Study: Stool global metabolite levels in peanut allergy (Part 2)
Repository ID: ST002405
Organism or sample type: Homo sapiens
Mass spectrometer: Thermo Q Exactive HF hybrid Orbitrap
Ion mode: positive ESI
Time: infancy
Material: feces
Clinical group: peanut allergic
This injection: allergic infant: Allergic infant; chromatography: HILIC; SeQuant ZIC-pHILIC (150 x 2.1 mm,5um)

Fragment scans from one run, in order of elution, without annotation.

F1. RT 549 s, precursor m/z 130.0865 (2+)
# Major
130.0866
# Dominant
84.0816

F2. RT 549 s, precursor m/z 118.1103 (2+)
# Minor
55.0552
# Dominant
72.0816

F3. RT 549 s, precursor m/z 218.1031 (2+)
# Minor
129.1025, 200.1045
# Major
84.0451, 84.0815, 85.0847, 130.1060, 148.0606, 172.0970
# Dominant
130.0501, 218.1024

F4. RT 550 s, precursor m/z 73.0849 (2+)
# Trace
57.0539
# Minor
55.0551, 57.0581, 58.0616
# Dominant
56.0585, 73.0849

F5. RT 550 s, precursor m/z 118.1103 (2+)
# Minor
55.0552
# Dominant
72.0816

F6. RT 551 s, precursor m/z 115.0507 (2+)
# Minor
58.9310, 70.0297, 72.0454, 78.3000, 86.3573, 98.0245, 107.8695
# Major
55.0189
# Dominant
73.0405, 115.0508

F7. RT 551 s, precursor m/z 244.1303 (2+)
# Minor
56.0503, 209.0562, 209.0918, 227.0663
# Major
70.0660, 83.0611, 84.0451, 116.0710
# Dominant
226.1188, 227.1027

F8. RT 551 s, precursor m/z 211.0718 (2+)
# Trace
165.0663
# Minor
122.0604, 193.0609, 194.0451
# Major
72.0452, 167.0817
# Dominant
96.0450, 211.0715

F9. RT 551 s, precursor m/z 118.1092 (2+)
# Minor
55.0551
# Dominant
72.0816

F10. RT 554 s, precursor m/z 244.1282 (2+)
# Minor
56.0503, 209.0560, 209.0915, 227.0668
# Major
70.0660, 83.0612, 84.0451, 116.0710
# Dominant
226.1189, 227.1029

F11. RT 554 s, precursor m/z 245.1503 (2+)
# Trace
60.0817, 84.0451, 100.0761, 114.0554, 116.0709, 227.1225, 228.1065
# Minor
58.0660, 70.0660
# Dominant
245.1497

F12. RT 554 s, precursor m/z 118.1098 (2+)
# Minor
55.0551
# Dominant
72.0816

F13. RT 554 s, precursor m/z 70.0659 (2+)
# Trace
68.0501
# Dominant
70.0660

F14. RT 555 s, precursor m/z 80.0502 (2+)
# Trace
53.0394
# Dominant
80.0502

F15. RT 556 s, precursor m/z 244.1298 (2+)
# Minor
56.0504, 181.0973, 209.0919, 227.0661
# Major
70.0659, 83.0611, 84.0451, 116.0709
# Dominant
226.1187, 227.1026

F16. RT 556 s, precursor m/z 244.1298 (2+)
# Minor
56.0504, 209.0557, 209.0920, 227.0667
# Major
70.0659, 83.0611, 84.0451, 116.0709
# Dominant
226.1187, 227.1028

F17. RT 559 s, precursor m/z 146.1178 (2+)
# Trace
128.1071
# Minor
55.0551, 84.0815, 101.0602
# Major
82.0659, 146.1176
# Dominant
100.0763

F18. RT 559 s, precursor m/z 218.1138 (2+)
# Minor
172.0967
# Major
84.0815, 85.0848, 90.0556, 148.0605
# Dominant
84.0451, 130.0502, 147.0766, 200.1039, 201.0873

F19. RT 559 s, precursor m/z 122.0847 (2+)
# Major
122.0848
# Dominant
75.0764

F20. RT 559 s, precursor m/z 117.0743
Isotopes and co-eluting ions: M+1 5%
# Major
70.0660, 117.0746
# Dominant
71.0693

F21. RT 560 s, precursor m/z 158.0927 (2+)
# Trace
71.0693, 85.0768, 95.0611, 115.0868, 116.0710, 117.0745, 141.0658
# Minor
112.0874
# Major
70.0660
# Dominant
158.0927

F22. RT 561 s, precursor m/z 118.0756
# Minor
55.0551, 70.0659
# Dominant
72.0816

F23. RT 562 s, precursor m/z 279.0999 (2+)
# Minor
56.0504, 61.0115, 130.0501, 216.0692, 262.0745
# Major
84.0451, 104.0534, 133.0320, 279.1008
# Dominant
150.0585

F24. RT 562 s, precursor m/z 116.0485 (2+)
# Dominant
70.0660

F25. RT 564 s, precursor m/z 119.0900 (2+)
# Trace
119.0901
# Minor
56.0586, 71.0693, 91.0549
# Major
72.0817
# Dominant
73.0849

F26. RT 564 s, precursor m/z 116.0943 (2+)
# Dominant
70.0660

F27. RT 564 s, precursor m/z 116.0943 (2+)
# Dominant
70.0660

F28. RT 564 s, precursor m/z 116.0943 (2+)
# Dominant
70.0660

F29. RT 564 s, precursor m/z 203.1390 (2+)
# Trace
72.0453, 97.0289, 125.1076
# Minor
70.0660, 115.0871, 126.0918, 185.1285, 186.1124
# Dominant
100.0763, 203.1393

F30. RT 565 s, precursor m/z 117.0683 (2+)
# Major
70.0660
# Dominant
71.0693

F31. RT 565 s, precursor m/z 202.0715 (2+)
# Trace
56.0505, 73.0292, 86.0970, 114.0667, 142.0501, 185.0557
# Minor
102.0556, 128.0710, 156.0656
# Dominant
202.0711

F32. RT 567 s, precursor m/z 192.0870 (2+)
# Minor
56.0504, 82.0659, 98.0783, 102.0556, 128.0708
# Major
100.0763, 145.0997, 174.0766, 192.0866
# Dominant
146.0813

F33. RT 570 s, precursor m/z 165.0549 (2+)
# Trace
53.0395
# Minor
91.0549, 105.0452, 165.0547
# Major
95.0498, 119.0495, 147.0442
# Dominant
123.0444

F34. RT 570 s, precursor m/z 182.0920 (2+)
# Trace
95.0604
# Minor
95.0498, 109.0767, 119.0495, 147.0441
# Major
91.0549, 123.0444
# Dominant
136.0759, 165.0548

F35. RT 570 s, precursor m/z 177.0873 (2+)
# Trace
91.0548
# Minor
56.0504, 60.0453, 84.0450, 106.0504, 136.0759, 159.0763, 177.0867
# Dominant
74.0609

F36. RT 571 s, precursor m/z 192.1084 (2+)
# Minor
101.0698, 127.0763, 128.0708, 130.0676
# Major
98.0783, 100.0763, 174.0867
# Dominant
145.0997, 146.0813, 174.0765

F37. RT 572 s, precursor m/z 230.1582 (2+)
# Trace
58.0661, 60.0817, 96.0812, 97.0847, 142.0865, 143.0899, 196.0609
# Minor
70.0659, 71.0693
# Dominant
230.1582

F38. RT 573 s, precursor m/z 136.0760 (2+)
# Minor
107.0496
# Major
119.0494
# Dominant
91.0549, 136.0758

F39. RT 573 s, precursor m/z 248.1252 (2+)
# Minor
213.0870
# Major
56.0504, 130.0500, 170.0448, 230.1145, 231.0981
# Dominant
74.0608, 84.0451, 147.0766, 248.1248

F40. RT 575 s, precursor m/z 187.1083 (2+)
# Major
70.0659, 187.1077
# Dominant
116.0710

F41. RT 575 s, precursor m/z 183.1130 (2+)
# Minor
72.0816, 91.0549, 96.0531, 120.0528, 124.0477, 136.0759, 148.0474
# Major
92.0582
# Dominant
137.0794, 166.0582

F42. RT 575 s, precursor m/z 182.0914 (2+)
# Minor
95.0498, 109.0765, 119.0495, 147.0442, 182.0931
# Major
91.0549, 123.0444
# Dominant
136.0759, 165.0548

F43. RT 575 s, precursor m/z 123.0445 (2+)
# Trace
53.0395
# Minor
77.0392, 105.0451
# Major
123.0445
# Dominant
95.0497

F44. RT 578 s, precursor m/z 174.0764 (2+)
# Minor
71.0692, 86.0608, 101.0699, 116.0711, 117.0746, 130.0678, 156.0638
# Major
128.0709
# Dominant
114.0554, 174.0762

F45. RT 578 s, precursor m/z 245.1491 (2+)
# Trace
58.0661, 114.0920
# Minor
84.0451, 84.0815, 116.0710, 199.1442, 227.1030, 228.1593
# Major
70.0659
# Dominant
245.1497

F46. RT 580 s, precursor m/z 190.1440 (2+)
# Trace
57.0708, 67.0551, 84.0814, 85.0847, 126.0918, 127.0950, 144.1384
# Minor
60.0816, 85.0654
# Dominant
190.1439

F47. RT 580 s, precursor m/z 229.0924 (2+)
# Trace
68.0503, 114.0918
# Minor
58.0660, 60.0817, 96.0814, 114.0555
# Major
142.0863
# Dominant
70.0660

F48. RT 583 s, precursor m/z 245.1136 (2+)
# Minor
84.0815, 181.0973, 199.1444, 209.0921, 210.0587, 245.1174
# Major
70.0659, 84.0451, 116.0710
# Dominant
227.1027

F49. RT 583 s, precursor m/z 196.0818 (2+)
# Minor
55.0189, 125.0241
# Major
71.0136, 97.0290, 115.0393, 161.0448, 178.0711
# Dominant
143.0340

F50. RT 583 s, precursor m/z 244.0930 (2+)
# Minor
70.0660, 97.0403, 139.0502, 167.0452, 181.0605, 198.1237, 226.0826
# Major
84.0451
# Dominant
209.0557, 227.0663

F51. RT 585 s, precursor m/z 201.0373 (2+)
# Trace
64.4154, 78.6305, 78.7384, 85.8835, 85.9403, 86.3640, 155.0815, 165.0159
# Major
183.0265
# Dominant
201.0371

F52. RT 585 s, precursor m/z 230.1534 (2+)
# Trace
114.0555
# Minor
58.0660, 60.0816, 96.0814, 97.0845, 142.0866, 155.0452
# Major
71.0692, 143.0899
# Dominant
70.0659

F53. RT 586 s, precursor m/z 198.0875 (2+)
# Minor
74.0973, 80.0503, 81.0455, 95.0612, 125.0715, 134.0720, 137.0714
# Major
107.0607
# Dominant
152.0820, 198.0881

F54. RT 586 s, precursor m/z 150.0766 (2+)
# Minor
60.0454, 61.0115, 102.0555
# Major
56.0504, 104.0533, 133.0321, 150.0770
# Dominant
72.0451, 73.0292, 132.0657

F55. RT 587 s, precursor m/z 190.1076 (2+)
# Minor
57.0708, 58.0660, 59.0739, 85.0291, 131.0345
# Major
67.0551, 85.0654, 144.1385
# Dominant
60.0816, 190.1086

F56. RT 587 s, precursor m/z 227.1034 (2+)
# Minor
56.0504, 139.0502, 167.0450, 181.0973, 209.0913
# Major
70.0659, 209.0562
# Dominant
84.0451, 116.0709, 227.1025

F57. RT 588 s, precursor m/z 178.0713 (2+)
# Minor
71.0501, 85.0294, 132.1026, 160.0974, 178.0715
# Major
97.0290, 125.0237
# Dominant
71.0136, 115.0393, 143.0339

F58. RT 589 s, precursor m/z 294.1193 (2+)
# Minor
60.0453, 68.0502, 69.0343, 81.0342, 84.0451, 230.1020, 234.0971, 252.1077
# Major
276.1081
# Dominant
294.1183

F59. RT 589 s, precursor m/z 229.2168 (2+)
# Trace
114.0554, 114.0917
# Minor
58.0659, 60.0817, 68.0503, 96.0814
# Major
142.0865
# Dominant
70.0660

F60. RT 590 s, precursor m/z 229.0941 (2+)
# Trace
114.0549
# Minor
58.0660, 60.0817, 96.0814, 142.0865
# Dominant
70.0660
